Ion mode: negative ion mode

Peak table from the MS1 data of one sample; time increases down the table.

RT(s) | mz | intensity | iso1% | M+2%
321 | 472.760 | 1.4e4 | - | -
321 | 810.606 | 1.1e4 | - | -
321 | 726.645 | 7.2e3 | - | -
322 | 852.667 | 2.1e4 | - | -
322 | 938.630 | 1.3e4 | - | -
322 | 712.684 | 9.3e3 | - | -
324 | 450.830 | 2.1e4 | - | -
324 | 658.735 | 1.6e4 | - | -
324 | 659.736 | 1.3e4 | - | -
324 | 366.868 | 1.2e4 | - | -
324 | 1022.590 | 1.1e4 | - | -
325 | 952.698 | 2.7e4 | - | -
325 | 1036.660 | 2.2e4 | - | -
325 | 770.702 | 2.1e4 | - | -
325 | 936.629 | 2.0e4 | - | -
325 | 1038.656 | 1.9e4 | - | -
325 | 835.692 | 1.9e4 | 83 | -
325 | 680.829 | 1.8e4 | - | -
325 | 802.698 | 1.7e4 | - | -
325 | 752.731 | 1.7e4 | - | -
325 | 1138.596 | 1.6e4 | - | -
325 | 667.771 | 1.6e4 | - | -
325 | 704.713 | 1.4e4 | - | -
325 | 686.741 | 1.3e4 | - | -
325 | 316.366 | 1.3e4 | - | -
325 | 786.771 | 1.2e4 | - | -
325 | 582.761 | 1.2e4 | - | -
325 | 633.776 | 7.4e3 | - | -
325 | 804.745 | 7.2e3 | - | -
327 | 624.742 | 2.7e4 | - | -
327 | 625.741 | 2.6e4 | 37 | -
327 | 718.785 | 2.6e4 | - | -
327 | 717.737 | 2.6e4 | 39 | -
327 | 700.813 | 2.5e4 | - | -
327 | 919.608 | 2.4e4 | 55 | -
327 | 1122.525 | 2.4e4 | - | -
327 | 743.696 | 2.3e4 | - | -
327 | 709.751 | 2.3e4 | - | -
327 | 759.718 | 2.3e4 | - | -
327 | 793.713 | 1.8e4 | - | -
327 | 961.592 | 1.8e4 | - | -
327 | 742.698 | 1.7e4 | - | -
327 | 954.695 | 1.6e4 | - | -
327 | 258.927 | 1.6e4 | - | -
327 | 751.732 | 1.4e4 | - | -
327 | 920.655 | 1.4e4 | - | -
327 | 972.671 | 9.8e3 | - | -
327 | 876.677 | 9.1e3 | - | -
328 | 928.597 | 2.3e4 | - | -
328 | 552.763 | 2.2e4 | - | -
328 | 1003.573 | 2.1e4 | - | -
328 | 590.748 | 1.8e4 | - | -
328 | 214.919 | 1.7e4 | - | -
328 | 1140.493 | 1.6e4 | - | -
328 | 190.422 | 1.1e4 | - | -
329 | 1142.464 | 2.6e4 | - | -
333 | 716.822 | 1.2e4 | - | -
335 | 722.705 | 1.4e4 | - | -
338 | 438.993 | 2.5e4 | - | -
338 | 357.000 | 2.2e4 | - | -
340 | 425.961 | 2.2e4 | - | -
342 | 671.945 | 1.5e4 | - | -
346 | 291.012 | 2.1e4 | - | -
347 | 439.592 | 2.4e4 | - | -
347 | 565.108 | 1.7e4 | - | -
348 | 309.575 | 2.4e4 | - | -
348 | 889.247 | 2.2e4 | - | -
350 | 107.516 | 2.1e4 | - | -
351 | 197.549 | 2.7e4 | - | -
352 | 901.161 | 2.7e4 | - | -
352 | 751.192 | 2.4e4 | - | -
352 | 458.120 | 2.1e4 | - | -
352 | 138.517 | 1.8e4 | - | -
353 | 425.107 | 2.3e4 | - | -
353 | 619.172 | 2.0e4 | - | -
353 | 575.160 | 1.7e4 | - | -
355 | 345.104 | 2.1e4 | - | -
355 | 545.113 | 2.1e4 | - | -
355 | 228.549 | 1.9e4 | - | -
355 | 476.131 | 1.4e4 | - | -
356 | 444.032 | 2.8e4 | - | -
356 | 763.122 | 2.2e4 | - | -
356 | 555.073 | 2.1e4 | - | -
356 | 277.024 | 2.0e4 | - | -
356 | 695.080 | 1.8e4 | - | -
356 | 770.974 | 1.7e4 | - | -
356 | 935.142 | 1.6e4 | - | -
356 | 665.215 | 1.1e4 | - | -
358 | 421.006 | 2.3e4 | - | -
358 | 571.128 | 2.2e4 | - | -
358 | 431.105 | 1.6e4 | - | -
358 | 399.026 | 1.4e4 | - | -
358 | 542.011 | 1.4e4 | - | -
358 | 485.152 | 6.2e3 | - | -
359 | 403.109 | 2.1e4 | - | -
359 | 559.046 | 2.1e4 | - | -
359 | 510.943 | 1.8e4 | - | -
359 | 541.058 | 1.3e4 | - | -
359 | 409.075 | 1.2e4 | - | -
359 | 677.109 | 9.8e3 | - | -
361 | 693.083 | 2.8e4 | - | -
361 | 660.177 | 1.5e4 | - | -
361 | 260.980 | 1.1e4 | - | -
361 | 405.021 | 5.8e3 | - | -
362 | 256.059 | 2.2e4 | - | -
362 | 315.094 | 2.1e4 | - | -
362 | 318.060 | 2.0e4 | - | -
362 | 985.293 | 1.5e4 | - | -
362 | 839.129 | 1.5e4 | - | -
363 | 362.051 | 1.5e4 | - | -
363 | 528.167 | 1.2e4 | - | -
363 | 446.080 | 4.9e3 | - | -
365 | 412.147 | 1.8e4 | - | -
365 | 631.151 | 1.3e4 | - | -
365 | 350.966 | 1.1e4 | - | -
365 | 469.098 | 8.7e3 | - | -
365 | 379.099 | 4.1e3 | - | -
365 | 515.016 | 3.7e3 | - | -
366 | 679.151 | 2.0e4 | 25 | 29
366 | 631.174 | 1.3e4 | - | -
366 | 401.131 | 7.9e3 | - | -
366 | 523.048 | 3.6e3 | - | -
368 | 415.110 | 2.0e4 | - | -
368 | 389.131 | 1.3e4 | - | -
368 | 649.103 | 1.1e4 | - | -
368 | 571.012 | 9.2e3 | - | -
369 | 597.132 | 2.6e4 | - | -
369 | 209.067 | 2.4e4 | - | -
369 | 352.991 | 2.1e4 | - | -
369 | 801.220 | 1.9e4 | - | -
369 | 349.101 | 1.4e4 | - | -
369 | 499.154 | 1.4e4 | - | -
369 | 375.075 | 1.3e4 | - | -
369 | 695.109 | 9.6e3 | - | -
369 | 509.010 | 9.2e3 | - | -
369 | 261.020 | 7.8e3 | - | -
369 | 729.151 | 7.0e3 | - | -
369 | 450.969 | 5.0e3 | - | -
371 | 259.023 | 2.7e4 | - | -
371 | 255.014 | 2.6e4 | - | -
371 | 535.131 | 2.1e4 | - | -
371 | 193.014 | 1.9e4 | - | -
371 | 337.101 | 1.8e4 | - | -
371 | 315.081 | 1.7e4 | - | -
371 | 633.190 | 1.5e4 | - | -
371 | 511.036 | 1.3e4 | - | -
371 | 417.067 | 1.1e4 | - | -
371 | 157.037 | 1.0e4 | - | -
371 | 255.004 | 6.5e3 | - | -
371 | 377.007 | 5.4e3 | - | -
371 | 671.065 | 4.9e3 | - | -
371 | 479.067 | 4.3e3 | - | -
373 | 404.105 | 7.8e3 | - | -
373 | 213.017 | 3.5e3 | - | -
375 | 295.067 | 7.2e3 | - | -
375 | 927.301 | 3.2e3 | - | -
376 | 781.146 | 1.0e4 | - | -
376 | 721.125 | 9.4e3 | - | -
376 | 745.147 | 8.7e3 | - | -
376 | 321.023 | 6.3e3 | - | -
376 | 865.302 | 4.5e3 | - | -
376 | 360.995 | 3.7e3 | - | -
376 | 393.081 | 3.5e3 | - | -
376 | 471.077 | 3.3e3 | - | -
378 | 378.098 | 2.6e4 | - | -
378 | 443.016 | 6.1e3 | - | -
378 | 572.157 | 4.5e3 | - | -
378 | 649.370 | 3.2e3 | - | -
378 | 591.180 | 2.9e3 | - | -
380 | 322.036 | 2.1e4 | 12 | -
380 | 577.106 | 7.5e3 | - | -
380 | 515.163 | 6.9e3 | - | -
382 | 985.294 | 2.5e4 | 37 | -
382 | 499.132 | 2.2e4 | - | -
382 | 761.180 | 1.7e4 | - | -
382 | 763.136 | 1.7e4 | - | -
382 | 517.038 | 1.6e4 | - | -
382 | 479.128 | 1.5e4 | - | -
382 | 717.108 | 1.4e4 | - | -
382 | 359.057 | 1.4e4 | - | -
382 | 471.137 | 1.2e4 | - | -
382 | 537.124 | 9.6e3 | - | -
382 | 457.017 | 9.1e3 | - | -
382 | 531.158 | 8.6e3 | - | -
382 | 575.080 | 8.6e3 | - | -
382 | 637.083 | 8.4e3 | - | -
382 | 743.098 | 8.1e3 | - | -
382 | 454.121 | 7.2e3 | - | -
382 | 395.016 | 6.9e3 | - | -
382 | 441.042 | 6.8e3 | - | -
382 | 470.048 | 6.3e3 | - | -
382 | 617.196 | 5.9e3 | - | -
382 | 619.071 | 5.6e3 | - | -
382 | 714.190 | 5.2e3 | - | -
382 | 681.074 | 5.2e3 | - | -
382 | 737.137 | 4.4e3 | - | -
384 | 321.588 | 2.7e4 | - | -
384 | 779.109 | 2.6e4 | - | -
384 | 367.089 | 2.5e4 | - | -
384 | 160.542 | 2.1e4 | - | -
384 | 587.149 | 2.1e4 | - | -
384 | 987.250 | 2.0e4 | - | -
384 | 585.110 | 1.8e4 | - | -
384 | 411.079 | 1.7e4 | - | -
384 | 217.036 | 1.7e4 | - | -
384 | 405.045 | 1.6e4 | - | -
384 | 861.196 | 1.5e4 | - | -
384 | 541.053 | 1.5e4 | - | -
384 | 670.195 | 1.4e4 | - | -
384 | 389.071 | 1.4e4 | - | -
384 | 543.051 | 1.1e4 | - | -
384 | 569.136 | 1.0e4 | - | -
384 | 659.397 | 9.6e3 | - | -
384 | 1023.252 | 9.5e3 | - | -
384 | 107.028 | 9.0e3 | - | -
384 | 629.100 | 9.0e3 | - | -
384 | 839.131 | 9.0e3 | - | -
384 | 799.136 | 8.5e3 | - | -
384 | 243.063 | 8.4e3 | - | -
384 | 599.125 | 7.1e3 | - | -
384 | 581.114 | 6.5e3 | - | -
384 | 385.099 | 6.4e3 | - | -
384 | 625.104 | 6.2e3 | - | -
384 | 175.025 | 5.9e3 | - | -
384 | 621.109 | 5.7e3 | - | -
384 | 209.531 | 5.6e3 | - | -
384 | 379.043 | 4.8e3 | - | -
384 | 449.034 | 3.2e3 | - | -
385 | 362.052 | 2.8e4 | - | -
385 | 218.962 | 1.1e4 | - | -
385 | 565.084 | 4.2e3 | - | -
385 | 160.957 | 3.0e3 | - | -
387 | 875.330 | 7.8e3 | - | -
387 | 348.103 | 7.4e3 | - | -
387 | 1145.696 | 7.1e3 | 66 | -
387 | 561.080 | 3.4e3 | - | -
391 | 728.087 | 1.7e4 | - | -
391 | 191.024 | 4.8e3 | - | -
393 | 127.683 | 2.6e4 | - | -
393 | 821.210 | 1.8e4 | - | -
393 | 656.124 | 1.6e4 | - | -
393 | 464.098 | 1.4e4 | - | -
395 | 913.355 | 2.5e4 | - | -
395 | 620.131 | 2.1e4 | - | -
395 | 1105.382 | 1.8e4 | - | -
395 | 1196.209 | 1.4e4 | - | -
395 | 223.471 | 7.6e3 | - | -
396 | 1241.272 | 1.5e4 | - | -
396 | 712.112 | 9.0e3 | - | -
398 | 627.986 | 1.6e4 | 35 | -
398 | 725.164 | 1.2e4 | - | -
398 | 435.959 | 1.0e4 | - | -
398 | 865.071 | 8.4e3 | - | -
400 | 288.997 | 2.1e4 | - | -
400 | 843.013 | 1.8e4 | - | -
400 | 1019.068 | 1.7e4 | 38 | 16
400 | 1021.351 | 1.6e4 | - | -
400 | 306.516 | 1.3e4 | - | -
400 | 1035.042 | 1.2e4 | - | -
400 | 202.515 | 9.7e3 | - | -
400 | 210.502 | 9.5e3 | - | -
400 | 298.529 | 8.4e3 | - | -
400 | 673.046 | 6.3e3 | - | -
400 | 288.987 | 6.1e3 | - | -
400 | 751.170 | 5.8e3 | - | -
400 | 903.034 | 5.0e3 | - | -
400 | 135.010 | 3.6e3 | - | -
400 | 599.032 | 3.4e3 | - | -
402 | 619.039 | 2.2e4 | 25 | -
402 | 695.035 | 2.1e4 | - | -
402 | 811.067 | 1.8e4 | - | -
402 | 518.980 | 1.7e4 | 14 | -
402 | 503.006 | 1.4e4 | - | -
402 | 747.147 | 9.5e3 | - | -
402 | 325.042 | 6.1e3 | - | -
402 | 880.971 | 4.5e3 | - | -
402 | 1041.050 | 4.3e3 | - | -
402 | 631.116 | 4.0e3 | - | -
402 | 940.991 | 3.6e3 | - | -
402 | 748.965 | 3.5e3 | - | -
402 | 386.974 | 3.0e3 | - | -
402 | 451.050 | 2.7e3 | - | -
402 | 857.971 | 2.6e3 | - | -
404 | 763.121 | 1.1e4 | 28 | -
404 | 427.011 | 9.2e3 | - | -
404 | 864.997 | 8.4e3 | - | -
404 | 458.959 | 7.9e3 | - | -
404 | 849.023 | 7.2e3 | - | -
404 | 732.992 | 7.1e3 | - | -
404 | 925.018 | 6.5e3 | - | -
404 | 555.027 | 4.5e3 | - | -
404 | 572.185 | 4.2e3 | - | -
404 | 1057.024 | 3.9e3 | - | -
404 | 806.424 | 3.9e3 | - | -
404 | 656.996 | 3.7e3 | - | -
404 | 909.045 | 2.4e3 | - | -
405 | 442.985 | 1.5e4 | - | -
405 | 555.015 | 6.5e3 | - | -
405 | 539.051 | 5.0e3 | - | -
405 | 326.944 | 3.7e3 | - | -
405 | 672.971 | 3.7e3 | - | -
407 | 540.963 | 3.2e3 | - | -
407 | 308.099 | 2.8e3 | - | -
409 | 347.024 | 2.5e4 | 10 | -
409 | 384.980 | 4.5e3 | - | -
409 | 342.045 | 2.8e3 | - | -
409 | 358.019 | 2.8e3 | - | -
409 | 362.990 | 2.5e3 | - | -
411 | 362.998 | 2.4e4 | 11 | 9
411 | 577.008 | 1.0e4 | 19 | -
411 | 595.022 | 8.3e3 | 18 | -
411 | 579.047 | 7.7e3 | 21 | -
411 | 387.115 | 7.0e3 | - | -
411 | 387.019 | 6.0e3 | - | -
411 | 561.034 | 5.4e3 | - | -
411 | 402.993 | 4.9e3 | - | -
411 | 617.003 | 3.9e3 | - | -
411 | 365.037 | 3.4e3 | - | -
411 | 534.977 | 3.1e3 | - | -
411 | 460.975 | 3.0e3 | - | -
411 | 497.011 | 2.5e3 | - | -
411 | 705.117 | 2.5e3 | - | -
411 | 809.031 | 2.4e3 | - | -
413 | 475.132 | 6.3e3 | - | -
413 | 592.982 | 5.0e3 | - | -
413 | 565.050 | 3.2e3 | - | -
415 | 791.018 | 3.6e3 | - | -
415 | 329.013 | 2.3e3 | - | -
417 | 519.002 | 5.1e3 | - | -
417 | 341.110 | 3.1e3 | - | -
417 | 591.180 | 2.6e3 | - | -
417 | 445.001 | 2.3e3 | - | -
419 | 503.028 | 2.4e3 | - | -
419 | 369.006 | 2.4e3 | - | -
419 | 388.051 | 2.1e3 | - | -
426 | 399.027 | 2.2e3 | - | -
431 | 391.034 | 2.6e3 | - | -
439 | 220.959 | 7.3e3 | - | -
454 | 374.966 | 3.8e3 | 14 | -
460 | 304.992 | 5.9e3 | 8 | -
460 | 643.175 | 4.5e3 | 32 | -
460 | 390.941 | 2.2e3 | - | -
463 | 321.083 | 5.2e3 | 13 | -
463 | 323.029 | 4.3e3 | - | -
463 | 504.107 | 3.9e3 | 22 | -
466 | 376.964 | 2.4e3 | - | -
469 | 460.996 | 3.1e3 | - | -
469 | 455.105 | 2.2e3 | - | -
475 | 445.022 | 3.0e3 | 12 | -
481 | 289.018 | 9.1e3 | - | -
481 | 747.414 | 7.6e3 | 43 | -
481 | 963.348 | 5.3e3 | 43 | -
481 | 629.186 | 4.3e3 | 35 | -
481 | 464.099 | 2.1e3 | - | -
484 | 533.018 | 4.9e3 | - | -
486 | 377.013 | 1.6e4 | 12 | 5
486 | 517.043 | 4.5e3 | - | -
486 | 383.021 | 4.2e3 | - | -
486 | 511.026 | 3.3e3 | - | -
486 | 339.057 | 3.2e3 | - | -
486 | 375.055 | 3.0e3 | - | -
486 | 398.995 | 2.9e3 | - | -
486 | 527.127 | 2.5e3 | - | -
486 | 380.157 | 2.4e3 | - | -
488 | 411.079 | 1.0e4 | 15 | -
488 | 589.065 | 8.5e3 | 19 | -
488 | 554.146 | 7.6e3 | 24 | -
488 | 605.040 | 7.3e3 | 19 | -
488 | 173.009 | 4.7e3 | - | -
488 | 583.047 | 4.7e3 | - | -
488 | 639.104 | 3.8e3 | - | -
488 | 505.121 | 2.4e3 | - | -
488 | 547.153 | 2.1e3 | - | -
491 | 1035.368 | 6.6e3 | 44 | 17
491 | 677.061 | 6.1e3 | 19 | 13
491 | 455.043 | 5.4e3 | 13 | -
491 | 655.082 | 3.1e3 | - | -
491 | 425.005 | 2.4e3 | - | -
493 | 449.034 | 2.1e4 | 15 | 8
493 | 819.434 | 7.0e3 | 45 | -
493 | 661.086 | 6.6e3 | 20 | -
493 | 655.065 | 2.3e3 | - | -
496 | 446.988 | 7.2e3 | 20 | 70
496 | 471.016 | 4.3e3 | - | -
496 | 462.962 | 3.2e3 | - | -
496 | 357.090 | 2.9e3 | - | -
496 | 345.083 | 2.5e3 | - | -
496 | 464.959 | 2.4e3 | - | -
498 | 605.195 | 9.7e3 | 25 | -
498 | 273.023 | 9.7e3 | 10 | -
498 | 288.997 | 5.8e3 | - | -
498 | 334.994 | 2.2e3 | - | -
500 | 310.979 | 2.5e3 | - | -
500 | 322.045 | 2.4e3 | - | -
500 | 295.005 | 2.3e3 | - | -
500 | 592.102 | 2.2e3 | 37 | -
503 | 1145.695 | 2.1e4 | - | -
503 | 435.019 | 6.9e3 | 15 | -
503 | 576.128 | 5.2e3 | - | -
503 | 160.957 | 3.4e3 | - | -
